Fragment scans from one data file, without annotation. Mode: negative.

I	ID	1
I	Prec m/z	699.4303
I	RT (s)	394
| Mass | norm. int. |
| ----- | ----- |
| 202.0788 | 5 |
| 341.2193 | 5 |
| 511.3858 | 2 |
| 636.4349 | 14 |
| 637.4404 | 1 |
| 699.4304 | 100 |

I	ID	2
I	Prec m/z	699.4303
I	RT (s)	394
| Mass | norm. int. |
| ----- | ----- |
| 202.0788 | 10 |
| 636.4348 | 11 |
| 699.4282 | 100 |

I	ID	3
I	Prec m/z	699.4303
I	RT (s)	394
| Mass | norm. int. |
| ----- | ----- |
| 699.4262 | 100 |

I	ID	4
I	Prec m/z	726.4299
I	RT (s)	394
| Mass | norm. int. |
| ----- | ----- |
| 88.9881 | 100 |
| 202.0788 | 3 |
| 341.2192 | 6 |
| 636.4346 | 16 |
| 726.4318 | 21 |

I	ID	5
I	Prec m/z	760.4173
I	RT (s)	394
| Mass | norm. int. |
| ----- | ----- |
| 760.4173 | 100 |

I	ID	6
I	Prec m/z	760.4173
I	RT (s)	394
| Mass | norm. int. |
| ----- | ----- |
| 79.9574 | 19 |
| 94.9809 | 18 |
| 122.9759 | 100 |
| 202.0788 | 3 |
| 325.1847 | 3 |

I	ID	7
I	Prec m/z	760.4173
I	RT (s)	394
| Mass | norm. int. |
| ----- | ----- |
| 79.9574 | 5 |
| 94.9809 | 5 |
| 122.9759 | 100 |
| 202.0788 | 3 |

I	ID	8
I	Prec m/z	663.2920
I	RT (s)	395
| Mass | norm. int. |
| ----- | ----- |
| 663.2919 | 100 |

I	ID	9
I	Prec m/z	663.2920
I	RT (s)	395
| Mass | norm. int. |
| ----- | ----- |
| 78.9591 | 19 |
| 152.9959 | 26 |
| 171.0064 | 27 |
| 435.2517 | 13 |
| 663.2915 | 100 |

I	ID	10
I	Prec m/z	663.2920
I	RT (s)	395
| Mass | norm. int. |
| ----- | ----- |
| 78.9591 | 18 |
| 152.9959 | 26 |
| 171.0065 | 26 |
| 435.2517 | 13 |
| 663.2915 | 100 |

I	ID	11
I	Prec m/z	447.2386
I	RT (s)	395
| Mass | norm. int. |
| ----- | ----- |
| 447.2388 | 100 |

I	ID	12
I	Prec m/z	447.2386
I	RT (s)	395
| Mass | norm. int. |
| ----- | ----- |
| 403.2489 | 100 |

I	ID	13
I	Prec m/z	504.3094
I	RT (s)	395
| Mass | norm. int. |
| ----- | ----- |
| 504.3094 | 100 |

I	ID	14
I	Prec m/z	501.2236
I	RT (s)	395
| Mass | norm. int. |
| ----- | ----- |
| 78.9591 | 19 |
| 152.9960 | 87 |
| 433.2361 | 100 |
| 455.1711 | 36 |

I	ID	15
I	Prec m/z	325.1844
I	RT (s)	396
| Mass | norm. int. |
| ----- | ----- |
| 325.1844 | 100 |

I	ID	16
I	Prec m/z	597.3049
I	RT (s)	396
| Mass | norm. int. |
| ----- | ----- |
| 597.3049 | 100 |

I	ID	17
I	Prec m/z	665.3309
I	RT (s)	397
| Mass | norm. int. |
| ----- | ----- |
| 489.3069 | 79 |
| 490.3103 | 23 |
| 554.3465 | 100 |
| 555.3499 | 30 |
| 556.3519 | 6 |
| 602.3351 | 38 |
| 603.3387 | 13 |
| 648.3407 | 36 |
| 649.3437 | 14 |
| 665.3309 | 26 |

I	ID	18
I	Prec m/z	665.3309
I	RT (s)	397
| Mass | norm. int. |
| ----- | ----- |
| 78.9590 | 46 |
| 597.3048 | 100 |

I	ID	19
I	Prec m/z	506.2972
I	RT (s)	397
| Mass | norm. int. |
| ----- | ----- |
| 61.9885 | 100 |
| 202.0788 | 5 |
| 281.2485 | 5 |

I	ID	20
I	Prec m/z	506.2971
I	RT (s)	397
| Mass | norm. int. |
| ----- | ----- |
| 61.9884 | 100 |
| 202.0788 | 8 |
| 281.2487 | 3 |

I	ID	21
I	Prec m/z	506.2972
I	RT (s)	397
| Mass | norm. int. |
| ----- | ----- |
| 61.9885 | 100 |
| 202.0788 | 6 |
| 281.2488 | 4 |

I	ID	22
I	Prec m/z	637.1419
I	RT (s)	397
| Mass | norm. int. |
| ----- | ----- |
| 489.3070 | 100 |
| 490.3104 | 29 |
| 491.3138 | 5 |
| 506.2972 | 79 |
| 507.3005 | 23 |
| 508.3026 | 4 |
| 637.1420 | 30 |

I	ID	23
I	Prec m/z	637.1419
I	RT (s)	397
| Mass | norm. int. |
| ----- | ----- |
| 341.2186 | 47 |
| 637.1461 | 100 |

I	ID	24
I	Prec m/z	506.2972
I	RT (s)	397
| Mass | norm. int. |
| ----- | ----- |
| 61.9884 | 100 |
| 202.0788 | 6 |
| 281.2483 | 10 |

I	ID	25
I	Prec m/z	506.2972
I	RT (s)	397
| Mass | norm. int. |
| ----- | ----- |
| 61.9884 | 100 |
| 202.0788 | 5 |
| 281.2481 | 3 |

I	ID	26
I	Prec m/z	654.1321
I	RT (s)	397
| Mass | norm. int. |
| ----- | ----- |
| 202.0788 | 87 |
| 654.1345 | 100 |

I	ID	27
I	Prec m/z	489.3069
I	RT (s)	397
| Mass | norm. int. |
| ----- | ----- |
| 489.3069 | 100 |

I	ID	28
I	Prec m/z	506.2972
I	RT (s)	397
| Mass | norm. int. |
| ----- | ----- |
| 489.3069 | 100 |
| 490.3103 | 29 |
| 491.3134 | 5 |
| 506.2972 | 94 |

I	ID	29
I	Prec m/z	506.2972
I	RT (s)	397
| Mass | norm. int. |
| ----- | ----- |
| 61.9885 | 100 |
| 202.0788 | 4 |
| 279.2333 | 2 |
| 281.2488 | 4 |

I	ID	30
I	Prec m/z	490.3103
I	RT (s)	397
| Mass | norm. int. |
| ----- | ----- |
| 489.3069 | 100 |
| 490.3103 | 29 |

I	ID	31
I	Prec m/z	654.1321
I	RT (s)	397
| Mass | norm. int. |
| ----- | ----- |
| 202.0788 | 100 |
| 654.1325 | 86 |

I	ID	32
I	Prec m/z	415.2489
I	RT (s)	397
| Mass | norm. int. |
| ----- | ----- |
| 415.2489 | 100 |

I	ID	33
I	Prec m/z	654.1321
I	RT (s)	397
| Mass | norm. int. |
| ----- | ----- |
| 489.3068 | 96 |
| 490.3104 | 26 |
| 506.2972 | 55 |
| 507.3007 | 15 |
| 637.1420 | 100 |
| 638.1450 | 18 |
| 648.3407 | 22 |
| 649.3442 | 8 |
| 654.1321 | 56 |

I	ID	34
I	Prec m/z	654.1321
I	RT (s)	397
| Mass | norm. int. |
| ----- | ----- |
| 202.0788 | 100 |
| 654.1331 | 91 |

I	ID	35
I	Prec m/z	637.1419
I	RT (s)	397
| Mass | norm. int. |
| ----- | ----- |
| 193.1347 | 10 |
| 202.0788 | 11 |
| 228.1716 | 13 |
| 323.2089 | 15 |
| 341.2190 | 100 |
| 342.2220 | 19 |
| 410.2406 | 9 |
| 491.1053 | 13 |
| 511.3866 | 21 |
| 637.1442 | 48 |

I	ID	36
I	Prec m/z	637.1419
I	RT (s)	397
| Mass | norm. int. |
| ----- | ----- |
| 202.0788 | 18 |
| 228.1716 | 12 |
| 323.2084 | 16 |
| 341.2189 | 100 |
| 342.2220 | 18 |
| 471.0984 | 14 |
| 491.1052 | 26 |
| 511.1111 | 10 |
| 511.3865 | 20 |
| 637.1434 | 93 |

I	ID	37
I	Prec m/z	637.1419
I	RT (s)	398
| Mass | norm. int. |
| ----- | ----- |
| 88.0403 | 9 |
| 193.1343 | 10 |
| 202.0788 | 22 |
| 228.1714 | 12 |
| 323.2091 | 15 |
| 341.2188 | 100 |
| 342.2209 | 18 |
| 491.1049 | 18 |
| 511.3854 | 21 |
| 637.1448 | 60 |

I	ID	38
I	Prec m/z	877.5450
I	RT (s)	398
| Mass | norm. int. |
| ----- | ----- |
| 877.5449 | 100 |

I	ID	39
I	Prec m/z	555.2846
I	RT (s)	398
| Mass | norm. int. |
| ----- | ----- |
| 555.2847 | 100 |

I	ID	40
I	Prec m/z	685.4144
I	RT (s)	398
| Mass | norm. int. |
| ----- | ----- |
| 202.0788 | 9 |
| 622.4194 | 13 |
| 685.4164 | 100 |

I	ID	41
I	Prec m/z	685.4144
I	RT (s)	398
| Mass | norm. int. |
| ----- | ----- |
| 202.0788 | 14 |
| 622.4186 | 15 |
| 685.4144 | 100 |

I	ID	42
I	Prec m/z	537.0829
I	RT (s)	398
| Mass | norm. int. |
| ----- | ----- |
| 537.0829 | 100 |

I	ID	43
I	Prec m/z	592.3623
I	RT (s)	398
| Mass | norm. int. |
| ----- | ----- |
| 592.3624 | 100 |

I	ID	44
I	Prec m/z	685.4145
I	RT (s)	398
| Mass | norm. int. |
| ----- | ----- |
| 202.0788 | 100 |
| 622.4178 | 87 |

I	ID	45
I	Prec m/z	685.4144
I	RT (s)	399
| Mass | norm. int. |
| ----- | ----- |
| 202.0788 | 20 |
| 639.4432 | 47 |
| 685.4139 | 100 |

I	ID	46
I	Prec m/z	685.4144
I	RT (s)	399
| Mass | norm. int. |
| ----- | ----- |
| 622.4191 | 15 |
| 685.4131 | 100 |

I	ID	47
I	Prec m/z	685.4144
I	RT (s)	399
| Mass | norm. int. |
| ----- | ----- |
| 622.4183 | 13 |
| 685.4182 | 100 |

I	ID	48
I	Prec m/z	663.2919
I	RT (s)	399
| Mass | norm. int. |
| ----- | ----- |
| 78.9591 | 100 |
| 152.9959 | 59 |
| 171.0064 | 36 |
| 435.2516 | 20 |
| 663.2917 | 52 |

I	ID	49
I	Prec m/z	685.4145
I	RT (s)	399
| Mass | norm. int. |
| ----- | ----- |
| 202.0788 | 97 |
| 622.4197 | 100 |

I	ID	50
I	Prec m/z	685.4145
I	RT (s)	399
| Mass | norm. int. |
| ----- | ----- |
| 202.0788 | 100 |
| 622.4180 | 83 |

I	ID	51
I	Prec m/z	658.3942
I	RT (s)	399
| Mass | norm. int. |
| ----- | ----- |
| 658.3945 | 100 |

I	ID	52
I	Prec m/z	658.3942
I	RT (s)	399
| Mass | norm. int. |
| ----- | ----- |
| 88.0404 | 16 |
| 228.1716 | 17 |
| 622.4184 | 100 |

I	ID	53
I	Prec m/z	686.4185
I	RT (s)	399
| Mass | norm. int. |
| ----- | ----- |
| 202.0788 | 32 |
| 242.1875 | 28 |
| 355.2350 | 57 |
| 650.4505 | 100 |

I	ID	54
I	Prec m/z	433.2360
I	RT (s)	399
| Mass | norm. int. |
| ----- | ----- |
| 433.2360 | 100 |

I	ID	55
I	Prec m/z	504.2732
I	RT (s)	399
| Mass | norm. int. |
| ----- | ----- |
| 504.2732 | 100 |

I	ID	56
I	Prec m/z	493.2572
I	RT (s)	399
| Mass | norm. int. |
| ----- | ----- |
| 493.2572 | 100 |

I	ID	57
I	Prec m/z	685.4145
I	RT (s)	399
| Mass | norm. int. |
| ----- | ----- |
| 622.4192 | 15 |
| 685.4137 | 100 |

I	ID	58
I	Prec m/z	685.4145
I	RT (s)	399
| Mass | norm. int. |
| ----- | ----- |
| 622.4175 | 15 |
| 685.4131 | 100 |

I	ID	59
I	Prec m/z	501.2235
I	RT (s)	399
| Mass | norm. int. |
| ----- | ----- |
| 78.9591 | 21 |
| 152.9960 | 89 |
| 202.0788 | 10 |
| 433.2360 | 100 |
| 455.1707 | 26 |
| 501.2299 | 58 |

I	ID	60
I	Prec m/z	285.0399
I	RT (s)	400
| Mass | norm. int. |
| ----- | ----- |
| 285.0399 | 100 |
